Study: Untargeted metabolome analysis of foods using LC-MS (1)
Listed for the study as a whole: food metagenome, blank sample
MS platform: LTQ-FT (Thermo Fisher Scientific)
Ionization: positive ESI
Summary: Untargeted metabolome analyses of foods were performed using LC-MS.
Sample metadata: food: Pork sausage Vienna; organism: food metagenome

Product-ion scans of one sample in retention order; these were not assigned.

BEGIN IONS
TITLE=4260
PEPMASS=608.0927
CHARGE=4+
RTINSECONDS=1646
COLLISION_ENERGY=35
667.2913 100
1902.3092 59
1965.2909 29
1926.6726 27
1868.4773 16
413.1304 12
431.0995 12
1980.1525 11
1988.6198 11
1886.9021 10
1992.8671 10
1928.8307 10
1969.8339 9
1994.1906 9
END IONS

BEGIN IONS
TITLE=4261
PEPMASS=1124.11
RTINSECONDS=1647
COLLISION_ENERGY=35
1063.6603 100
918.5741 77
950.8857 70
522.1529 51
786.9081 32
971.3545 25
952.7932 18
967.7352 17
END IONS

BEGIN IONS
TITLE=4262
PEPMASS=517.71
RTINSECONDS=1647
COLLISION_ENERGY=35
500.1559 100
494.4133 74
457.4587 33
478.7006 31
324.2258 22
481.1827 22
380.3029 16
447.8099 15
291.0338 11
292.2322 11
220.7547 10
491.1159 8
341.2455 4
END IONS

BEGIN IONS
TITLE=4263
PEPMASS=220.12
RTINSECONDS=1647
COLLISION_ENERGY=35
202.0986 100
174.0852 30
184.0865 27
176.1250 19
89.9590 9
133.0402 8
132.0961 7
173.1481 3
187.8515 3
202.9337 1
165.9759 1
END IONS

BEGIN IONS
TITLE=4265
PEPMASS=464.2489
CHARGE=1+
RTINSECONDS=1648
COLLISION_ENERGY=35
310.2381 100
349.3078 8
252.1352 3
213.0395 3
446.1587 2
194.9076 2
407.3260 1
END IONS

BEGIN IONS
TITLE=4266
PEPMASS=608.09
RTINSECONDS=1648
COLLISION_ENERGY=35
413.1695 100
599.3174 87
431.1246 80
508.0447 74
589.4949 34
587.4998 26
591.3333 23
493.4312 22
592.0021 19
500.7118 12
316.3683 12
588.1412 12
260.2654 12
567.8869 11
END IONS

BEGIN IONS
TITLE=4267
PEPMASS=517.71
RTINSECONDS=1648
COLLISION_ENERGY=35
499.0633 100
477.1091 41
508.3702 41
466.4612 40
380.1512 35
370.1863 29
457.8849 27
381.2556 23
474.3771 23
492.2548 21
401.3030 21
371.3047 20
511.0911 20
499.9064 20
END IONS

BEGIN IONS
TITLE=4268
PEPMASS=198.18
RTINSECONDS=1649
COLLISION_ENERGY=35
96.9862 100
156.9086 75
83.0423 71
179.8604 54
93.0112 46
134.8187 45
120.9249 36
170.9686 34
125.1624 30
80.9310 29
107.0701 26
155.0401 25
128.0574 24
69.0306 20
END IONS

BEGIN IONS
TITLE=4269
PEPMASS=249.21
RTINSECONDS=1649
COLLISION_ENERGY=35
172.9598 100
114.8975 20
231.0704 18
149.9924 12
175.0444 11
203.0427 10
116.9500 6
213.2053 5
232.1078 4
193.1646 3
207.9134 2
206.9924 2
220.9305 2
228.8049 2
END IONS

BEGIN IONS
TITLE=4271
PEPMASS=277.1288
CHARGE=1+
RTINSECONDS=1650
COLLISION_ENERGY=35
259.1469 100
231.1665 89
110.0166 15
215.0610 11
156.0051 9
192.1314 7
137.9388 3
235.2273 3
210.0502 3
183.8834 2
END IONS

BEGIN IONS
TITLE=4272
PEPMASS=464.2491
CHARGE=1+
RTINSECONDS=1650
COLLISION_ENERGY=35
310.2212 100
349.3119 7
213.0608 2
252.1001 2
194.8232 2
154.8144 1
420.2688 1
END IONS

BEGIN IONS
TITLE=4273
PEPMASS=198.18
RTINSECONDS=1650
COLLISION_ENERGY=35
152.0740 100
96.9925 97
111.0620 57
179.9704 56
170.8745 33
126.9025 20
124.0280 17
78.8766 16
156.8953 15
135.0980 12
71.0382 10
71.9034 10
124.9683 8
100.0370 6
END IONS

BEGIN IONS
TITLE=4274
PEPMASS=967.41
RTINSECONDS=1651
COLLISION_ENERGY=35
930.9510 100
921.0982 59
791.4874 51
313.0862 12
END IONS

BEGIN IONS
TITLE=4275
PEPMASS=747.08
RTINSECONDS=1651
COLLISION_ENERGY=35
491.7587 100
732.7892 38
726.7128 25
631.2756 19
550.4071 19
296.1439 16
241.1449 11
703.3777 10
600.2506 9
718.4592 5
728.6924 4
END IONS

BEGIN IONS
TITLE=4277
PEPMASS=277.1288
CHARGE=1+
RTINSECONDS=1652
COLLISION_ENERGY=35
259.0601 100
231.1696 80
109.9839 10
156.0313 9
215.2030 8
210.0102 5
235.0911 4
192.0363 4
137.9344 3
183.9073 1
END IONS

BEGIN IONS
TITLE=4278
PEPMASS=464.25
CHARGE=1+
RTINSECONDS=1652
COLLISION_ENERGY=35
310.2089 100
349.2896 9
213.2003 4
252.0904 3
195.0370 2
END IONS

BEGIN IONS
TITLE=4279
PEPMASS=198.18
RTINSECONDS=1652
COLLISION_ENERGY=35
121.0368 100
82.9598 76
94.8967 66
179.9742 61
152.0899 60
135.0216 43
107.0116 35
85.9887 31
128.0769 27
113.8428 22
124.1445 21
124.8612 20
156.8674 16
115.0991 16
END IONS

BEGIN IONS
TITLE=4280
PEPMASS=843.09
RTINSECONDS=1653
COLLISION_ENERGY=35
671.3665 100
825.0590 72
781.1863 68
824.2469 56
518.2549 48
492.4552 35
337.2961 35
728.2313 23
709.5989 22
690.7457 11
304.0033 10
END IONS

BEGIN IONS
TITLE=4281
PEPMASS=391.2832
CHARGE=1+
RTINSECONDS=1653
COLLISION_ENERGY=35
245.1189 100
149.9304 75
261.0644 53
279.8722 30
167.8298 27
278.9234 25
347.7812 25
326.7030 24
317.2268 24
167.0311 22
375.1447 20
149.0458 20
261.8820 19
374.4198 16
END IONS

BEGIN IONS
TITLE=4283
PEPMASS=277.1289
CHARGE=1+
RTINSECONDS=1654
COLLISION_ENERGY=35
259.0832 100
231.1896 86
110.0167 15
156.0727 11
215.1366 10
192.0388 10
210.0852 6
235.1561 4
137.9003 3
END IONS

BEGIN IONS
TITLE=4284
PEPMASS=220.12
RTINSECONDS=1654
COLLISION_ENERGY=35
202.1396 100
184.0440 25
174.0046 23
176.1111 17
115.8415 10
89.9172 10
71.9903 3
188.7799 3
145.9251 2
END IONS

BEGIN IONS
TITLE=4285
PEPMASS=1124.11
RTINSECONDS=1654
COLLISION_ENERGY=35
920.8302 100
919.7451 16
END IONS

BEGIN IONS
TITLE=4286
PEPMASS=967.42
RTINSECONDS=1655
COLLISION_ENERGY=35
286.2501 100
793.7778 80
END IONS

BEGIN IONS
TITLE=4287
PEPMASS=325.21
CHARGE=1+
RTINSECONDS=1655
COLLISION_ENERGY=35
269.1669 100
268.3173 28
306.9764 4
184.7894 4
282.0186 2
239.2145 2
147.9908 1
162.8881 1
END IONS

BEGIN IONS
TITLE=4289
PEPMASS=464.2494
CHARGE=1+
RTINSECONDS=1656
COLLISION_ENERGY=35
310.1989 100
311.1637 95
349.7174 16
447.9153 15
214.1712 6
448.9693 5
253.2628 4
435.0043 4
383.8165 3
359.1078 3
367.2004 3
293.1533 3
196.1583 3
212.7661 2
END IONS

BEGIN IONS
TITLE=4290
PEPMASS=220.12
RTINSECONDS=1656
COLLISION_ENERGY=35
202.0970 100
184.0664 22
176.1180 22
173.9844 15
89.9844 15
132.9764 6
132.0128 4
173.1694 3
71.9160 2
115.9053 2
200.9432 1
END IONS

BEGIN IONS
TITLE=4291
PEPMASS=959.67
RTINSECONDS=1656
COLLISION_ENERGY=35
588.5972 100
941.5041 80
885.1539 29
786.1009 15
END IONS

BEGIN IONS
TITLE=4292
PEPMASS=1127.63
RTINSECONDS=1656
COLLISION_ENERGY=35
755.1436 100
458.2037 24
END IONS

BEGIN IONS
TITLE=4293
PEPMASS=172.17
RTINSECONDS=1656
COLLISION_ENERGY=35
130.6506 100
130.0116 27
END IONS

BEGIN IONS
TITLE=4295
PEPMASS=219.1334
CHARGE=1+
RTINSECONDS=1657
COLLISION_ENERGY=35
201.1009 100
172.9952 70
132.0351 43
END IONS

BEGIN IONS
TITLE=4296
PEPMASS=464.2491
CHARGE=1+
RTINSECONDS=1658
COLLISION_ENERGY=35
311.2106 100
310.2503 61
350.2659 9
408.1758 8
447.3243 7
430.0031 5
253.0291 5
354.9203 4
368.1429 3
214.2175 3
449.0985 2
213.0895 2
252.1087 2
456.2990 2
END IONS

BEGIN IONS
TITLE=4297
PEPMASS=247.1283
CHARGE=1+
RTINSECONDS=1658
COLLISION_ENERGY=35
228.9761 100
201.1404 31
210.8681 22
230.0672 16
115.9208 5
103.8956 4
211.9716 4
131.9724 3
183.0327 3
86.0554 1
END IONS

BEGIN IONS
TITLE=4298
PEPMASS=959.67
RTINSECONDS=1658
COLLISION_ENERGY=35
930.0522 100
920.9368 76
679.6039 56
END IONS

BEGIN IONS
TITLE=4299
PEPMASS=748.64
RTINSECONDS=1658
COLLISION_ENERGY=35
570.5891 100
738.2012 95
712.7187 75
559.1459 64
306.0233 45
702.0219 44
693.0837 29
649.8809 29
END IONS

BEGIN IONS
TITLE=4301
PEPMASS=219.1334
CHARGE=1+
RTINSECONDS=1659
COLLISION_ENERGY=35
201.1223 100
173.1116 73
131.9747 37
210.0375 8
196.2039 3
86.0623 2
167.9168 2
176.8953 1
190.7754 1
END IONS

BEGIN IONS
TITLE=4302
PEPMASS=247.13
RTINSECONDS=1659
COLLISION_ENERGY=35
229.0953 100
201.1948 46
210.9817 43
230.1013 17
183.0646 11
211.8725 8
115.9911 4
199.2365 4
END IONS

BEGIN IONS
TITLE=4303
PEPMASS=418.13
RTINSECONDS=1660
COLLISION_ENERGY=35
289.0275 100
308.0608 29
162.0072 23
343.2884 19
370.3291 13
377.0116 12
399.8064 5
271.1306 4
179.0827 3
373.0914 2
381.9352 2
215.1736 2
337.3811 2
271.7373 1
END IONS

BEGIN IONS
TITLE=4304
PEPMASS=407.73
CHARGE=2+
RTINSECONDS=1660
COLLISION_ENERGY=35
213.1082 100
350.2628 68
310.2173 63
561.3774 50
602.5247 38
254.1714 29
350.8746 12
311.3176 11
562.4060 11
505.3143 11
214.1290 7
603.5963 6
301.7335 4
389.2702 4
END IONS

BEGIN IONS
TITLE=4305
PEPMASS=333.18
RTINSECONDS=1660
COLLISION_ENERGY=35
113.8890 100
315.1837 95
287.2863 45
291.9454 32
325.1561 21
323.9707 21
296.3184 17
274.2253 13
272.9935 12
248.0261 12
216.2381 10
291.2265 8
215.0521 8
321.7321 8
END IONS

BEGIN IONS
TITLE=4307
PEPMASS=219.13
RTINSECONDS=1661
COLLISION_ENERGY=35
201.0302 100
173.0302 68
131.9967 44
210.1540 2
177.0417 2
162.9978 2
159.1388 1
86.0370 1
END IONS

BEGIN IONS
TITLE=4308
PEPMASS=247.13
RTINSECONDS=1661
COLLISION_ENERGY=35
229.0325 100
201.0928 33
210.8896 27
230.0898 10
212.1672 8
183.0728 5
187.0970 4
115.9735 3
132.0649 2
103.9142 2
END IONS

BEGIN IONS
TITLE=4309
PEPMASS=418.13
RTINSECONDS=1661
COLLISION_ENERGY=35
289.1047 100
308.1239 39
179.0441 17
343.1967 16
400.2537 13
162.0075 7
271.1904 6
231.1023 3
143.9891 2
407.3545 2
272.0521 2
357.3185 2
401.0480 2
352.2790 2
END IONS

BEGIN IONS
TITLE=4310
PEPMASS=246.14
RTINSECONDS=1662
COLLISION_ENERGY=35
229.1283 100
228.0003 85
200.0847 9
211.0420 6
131.9619 2
212.2190 2
END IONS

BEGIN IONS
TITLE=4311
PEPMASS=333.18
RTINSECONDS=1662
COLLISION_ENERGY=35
315.0836 100
324.1082 48
316.1280 48
287.1886 46
318.7620 45
113.8786 44
289.1010 29
292.0474 25
320.8908 22
224.9865 13
198.9953 11
245.1920 10
297.1282 9
305.9180 9
END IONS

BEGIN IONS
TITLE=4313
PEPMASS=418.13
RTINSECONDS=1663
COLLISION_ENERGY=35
288.9591 100
143.1568 81
161.9691 46
308.2244 32
178.8155 31
400.3001 20
343.3331 14
END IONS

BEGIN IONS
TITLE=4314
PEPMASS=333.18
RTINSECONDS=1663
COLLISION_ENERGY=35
315.0719 100
114.0947 53
292.0382 26
316.3735 25
287.2360 23
255.8640 22
274.2019 19
276.1816 15
247.0533 14
203.0826 11
273.1539 11
239.7856 11
275.1183 11
309.7560 10
END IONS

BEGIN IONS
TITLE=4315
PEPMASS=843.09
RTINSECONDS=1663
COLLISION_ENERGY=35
784.4266 100
834.1958 79
710.2209 42
781.1337 35
726.7160 34
624.0511 30
727.7073 28
482.0840 22
END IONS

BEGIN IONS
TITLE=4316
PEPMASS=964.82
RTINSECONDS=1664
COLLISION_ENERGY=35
894.9469 100
797.7519 83
946.3828 39
415.3010 29
309.9883 21
616.0982 20
592.3760 11
END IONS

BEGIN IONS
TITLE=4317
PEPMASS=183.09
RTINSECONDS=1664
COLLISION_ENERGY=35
164.9801 100
141.9177 54
146.8292 48
128.9618 10
68.9680 2
159.8870 2
111.0006 1
123.0887 1
END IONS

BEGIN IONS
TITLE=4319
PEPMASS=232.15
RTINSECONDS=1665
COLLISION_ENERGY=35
173.0066 100
84.9017 23
187.9031 3
190.9502 3
214.9095 2
199.8931 1
END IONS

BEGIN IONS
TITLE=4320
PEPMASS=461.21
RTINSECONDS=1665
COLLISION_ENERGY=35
242.1766 100
440.1084 57
452.6661 24
443.3001 17
442.1440 12
438.9542 11
386.0768 11
429.8508 10
284.0295 10
406.9249 8
317.1942 5
420.0392 4
417.2705 4
425.9233 4
END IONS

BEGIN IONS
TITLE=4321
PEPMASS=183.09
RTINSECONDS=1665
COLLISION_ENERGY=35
164.9223 100
147.0383 36
141.8881 35
111.0666 3
159.8268 2
68.9340 1
END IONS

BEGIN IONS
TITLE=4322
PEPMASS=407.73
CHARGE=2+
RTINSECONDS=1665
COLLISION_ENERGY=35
350.3743 100
213.0409 92
310.3041 67
561.4351 59
602.5623 48
254.1598 38
505.4478 26
214.1073 14
399.0252 14
562.4372 11
301.6864 9
399.6933 8
525.8312 6
311.2365 5
END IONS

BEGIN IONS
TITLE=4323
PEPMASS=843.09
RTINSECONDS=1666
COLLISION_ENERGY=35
680.0568 100
616.3370 52
327.0463 22
END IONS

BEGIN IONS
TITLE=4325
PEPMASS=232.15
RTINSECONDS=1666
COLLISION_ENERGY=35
173.0034 100
84.9182 31
188.0382 3
144.1082 2
200.1567 2
214.0660 1
190.8506 1
END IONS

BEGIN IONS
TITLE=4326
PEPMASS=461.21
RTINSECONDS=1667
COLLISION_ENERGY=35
242.0945 100
417.9461 14
442.7479 12
451.1446 12
370.1758 8
428.9874 8
416.7971 6
327.2200 5
400.3105 4
310.9774 3
226.2169 3
308.1036 3
314.1899 2
425.0611 1
END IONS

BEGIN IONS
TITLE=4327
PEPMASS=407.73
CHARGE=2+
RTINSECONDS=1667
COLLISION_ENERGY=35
213.1059 100
561.5119 86
310.1976 85
350.2003 75
602.4005 64
254.2947 43
505.4538 23
350.8812 18
456.8940 14
562.5121 11
603.5290 10
389.3485 9
214.2154 9
195.0903 9
END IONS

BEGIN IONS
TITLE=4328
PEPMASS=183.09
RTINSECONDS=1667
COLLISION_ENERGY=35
165.0103 100
141.9151 51
146.9023 45
128.9937 12
110.9220 2
136.9547 2
173.9520 1
154.9120 1
END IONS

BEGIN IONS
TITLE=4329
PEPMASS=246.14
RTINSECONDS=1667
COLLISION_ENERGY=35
229.0376 100
228.0958 88
200.0969 10
211.1214 6
132.0768 2
212.0741 2
END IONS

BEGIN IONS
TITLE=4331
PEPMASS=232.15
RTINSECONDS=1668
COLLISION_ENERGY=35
173.0067 100
84.9216 28
188.1571 4
214.0975 3
END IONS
